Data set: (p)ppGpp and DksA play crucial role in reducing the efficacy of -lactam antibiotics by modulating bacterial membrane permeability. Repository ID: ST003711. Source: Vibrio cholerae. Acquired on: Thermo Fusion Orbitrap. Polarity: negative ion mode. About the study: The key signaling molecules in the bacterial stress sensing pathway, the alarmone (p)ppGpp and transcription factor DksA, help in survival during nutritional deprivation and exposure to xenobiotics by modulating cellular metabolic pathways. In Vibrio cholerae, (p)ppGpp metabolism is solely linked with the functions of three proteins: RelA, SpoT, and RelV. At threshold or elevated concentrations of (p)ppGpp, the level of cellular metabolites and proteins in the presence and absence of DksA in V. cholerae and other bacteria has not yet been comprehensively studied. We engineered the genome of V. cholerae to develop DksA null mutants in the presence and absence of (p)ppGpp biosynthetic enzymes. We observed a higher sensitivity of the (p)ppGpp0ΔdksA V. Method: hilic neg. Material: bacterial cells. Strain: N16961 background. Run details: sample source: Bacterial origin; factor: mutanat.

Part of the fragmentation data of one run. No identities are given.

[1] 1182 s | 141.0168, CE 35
59.014;100%

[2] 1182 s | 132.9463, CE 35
59.013;100%
60.892;17%
82.455;16%
98.811;16%
75.378;16%

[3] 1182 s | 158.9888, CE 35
59.014;100%
61.018;4%

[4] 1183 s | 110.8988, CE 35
65.976;100%
104.129;91%
59.669;82%
71.436;80%
55.679;76%

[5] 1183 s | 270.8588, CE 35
59.013;100%
265.818;99%
186.530;87%
161.747;83%
93.803;83%
60.196;83%
69.350;81%
139.619;79%
148.978;79%
105.166;78%
139.736;76%
88.333;73%
66.281;73%
154.739;73%
82.528;70%

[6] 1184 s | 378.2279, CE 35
59.013;100%
69.059;35%
56.028;33%
52.979;32%
270.294;32%
156.015;30%
71.942;27%

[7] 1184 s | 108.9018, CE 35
55.747;100%
60.510;95%

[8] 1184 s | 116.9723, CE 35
59.013;100%
99.925;83%
98.935;31%

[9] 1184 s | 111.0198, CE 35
84.215;100%
95.487;95%
78.853;88%
63.465;84%
50.611;81%
65.811;79%
73.846;79%
55.622;78%
84.538;78%

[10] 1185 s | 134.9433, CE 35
59.013;100%
99.925;89%
58.437;58%
87.734;52%
66.235;52%
76.766;50%
124.680;50%
59.299;49%
57.779;48%
79.413;48%
52.311;46%
66.832;46%

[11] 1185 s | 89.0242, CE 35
89.024;100%
65.276;62%
55.727;60%
62.912;55%
64.059;54%
60.622;53%
71.632;51%

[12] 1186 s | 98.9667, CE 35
60.993;100%
59.013;69%
76.359;24%
53.733;23%
70.785;22%
83.092;20%
88.837;20%
57.861;18%
70.377;17%

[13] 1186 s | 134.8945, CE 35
134.894;100%
59.013;53%
99.925;44%
59.016;21%
69.060;18%

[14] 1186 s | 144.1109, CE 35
61.988;100%
144.110;67%
67.849;49%
75.756;48%
78.776;47%
118.449;47%
65.129;46%
107.678;45%
50.458;44%
128.347;44%
64.361;42%
140.535;42%
54.468;41%
60.830;40%
138.180;38%
56.202;37%

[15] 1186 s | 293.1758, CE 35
221.155;100%
236.105;51%
220.147;45%
92.927;15%
58.038;15%
50.019;14%

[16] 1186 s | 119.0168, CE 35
59.014;100%

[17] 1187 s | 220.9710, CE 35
59.013;100%
166.983;67%
85.969;37%
56.006;34%
68.880;32%

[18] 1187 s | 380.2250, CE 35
220.887;100%
371.445;56%
115.058;49%
106.927;48%
314.128;47%
344.020;47%
216.092;43%
110.923;42%

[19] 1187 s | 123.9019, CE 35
61.988;100%
123.901;67%
94.030;44%
98.881;35%
57.908;32%

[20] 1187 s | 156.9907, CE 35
59.014;100%

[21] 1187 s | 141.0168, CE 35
59.014;100%

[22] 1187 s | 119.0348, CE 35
59.014;100%

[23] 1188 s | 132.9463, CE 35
59.013;100%
81.042;20%
67.975;19%
91.923;19%
88.081;19%

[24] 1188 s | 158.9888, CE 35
59.013;100%
61.018;5%
60.993;5%

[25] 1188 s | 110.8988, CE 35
78.057;100%
57.169;88%
84.134;86%
88.823;81%
66.034;81%
105.809;80%

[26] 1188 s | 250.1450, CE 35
250.145;100%
240.245;17%
164.091;17%
102.124;16%
180.961;13%

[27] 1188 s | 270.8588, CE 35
59.013;100%
150.014;60%
250.210;51%
132.946;51%
119.934;49%
119.024;47%
245.811;47%
72.032;44%
119.156;42%

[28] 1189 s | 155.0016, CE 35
59.014;100%

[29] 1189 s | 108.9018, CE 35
99.686;100%
97.068;99%
58.623;91%
56.383;89%
60.226;87%

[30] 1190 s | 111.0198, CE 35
111.020;100%
77.900;65%
59.925;63%
89.989;59%

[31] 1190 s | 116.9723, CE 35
59.013;100%
99.925;65%
73.029;49%
87.967;35%
93.905;33%
112.927;32%
58.062;28%

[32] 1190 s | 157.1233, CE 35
59.014;100%

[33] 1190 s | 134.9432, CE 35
99.925;100%
59.013;82%
89.031;32%

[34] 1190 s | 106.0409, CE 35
59.014;100%
65.014;20%
60.017;16%
84.067;11%

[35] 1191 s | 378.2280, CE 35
59.013;100%
236.918;38%
141.016;37%
108.901;37%
324.162;37%
54.962;34%
192.825;33%
260.942;32%
115.012;30%
149.875;28%
68.970;27%
130.941;26%

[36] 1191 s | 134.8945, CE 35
134.894;100%
59.013;54%
99.925;25%
125.892;14%

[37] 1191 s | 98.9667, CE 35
60.993;100%
59.013;58%
69.322;26%
67.805;26%
61.452;25%
58.499;22%
76.714;22%

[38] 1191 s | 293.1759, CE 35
221.154;100%
220.146;81%
236.105;79%
80.083;22%

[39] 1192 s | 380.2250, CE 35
220.887;100%
108.902;88%
210.069;77%
208.136;64%
221.005;63%
304.207;63%

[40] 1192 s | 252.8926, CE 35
59.013;100%
117.125;48%
66.003;47%
71.024;45%
191.776;45%
67.054;45%

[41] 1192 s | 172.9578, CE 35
154.947;100%
138.270;42%
70.535;42%
60.273;39%
98.282;38%
166.978;38%
75.978;36%
63.326;33%

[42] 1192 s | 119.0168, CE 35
59.014;100%

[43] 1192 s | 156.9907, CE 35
59.014;100%

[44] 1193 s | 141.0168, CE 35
59.014;100%

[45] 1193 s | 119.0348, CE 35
59.014;100%

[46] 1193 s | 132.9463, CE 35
59.014;100%
57.054;19%
69.997;17%
55.939;17%
79.102;13%

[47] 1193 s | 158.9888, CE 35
59.013;100%
60.993;5%

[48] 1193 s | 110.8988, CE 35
55.338;100%
68.383;83%
51.289;77%
58.498;72%
109.101;71%

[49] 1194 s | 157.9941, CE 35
59.014;100%
60.017;30%

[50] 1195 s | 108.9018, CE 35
67.030;100%
51.079;96%
91.114;89%
87.908;86%
79.893;81%

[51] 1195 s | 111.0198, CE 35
111.019;100%
52.820;67%
52.349;59%
83.702;56%
87.756;55%
54.239;53%

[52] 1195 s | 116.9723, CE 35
59.013;100%
99.925;83%
73.029;56%

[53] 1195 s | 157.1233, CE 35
59.014;100%

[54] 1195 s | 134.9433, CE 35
99.925;100%
59.013;78%
53.930;38%
51.024;35%

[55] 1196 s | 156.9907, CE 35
59.013;100%

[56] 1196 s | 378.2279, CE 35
59.013;100%
342.249;33%
329.712;30%
93.022;30%
105.127;29%

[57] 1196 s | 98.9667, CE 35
60.993;100%
59.013;39%
63.578;20%
67.210;19%
68.580;19%
89.141;19%
51.193;17%

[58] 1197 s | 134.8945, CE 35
134.894;100%
99.925;50%
59.013;40%
107.036;23%
87.962;19%
96.911;17%

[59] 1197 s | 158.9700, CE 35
59.013;100%
60.993;6%
61.018;6%
60.017;4%

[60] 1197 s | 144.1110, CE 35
61.988;100%
144.111;94%
106.918;52%
58.041;47%
142.105;47%
78.091;45%

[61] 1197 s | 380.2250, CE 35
220.887;100%
108.901;84%
59.013;44%
178.012;42%
315.775;40%
164.810;38%
136.874;38%
303.742;36%

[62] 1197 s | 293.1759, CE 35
221.155;100%
220.146;59%
236.105;53%
277.155;16%
67.915;15%
128.894;15%

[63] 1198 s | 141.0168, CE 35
59.013;100%
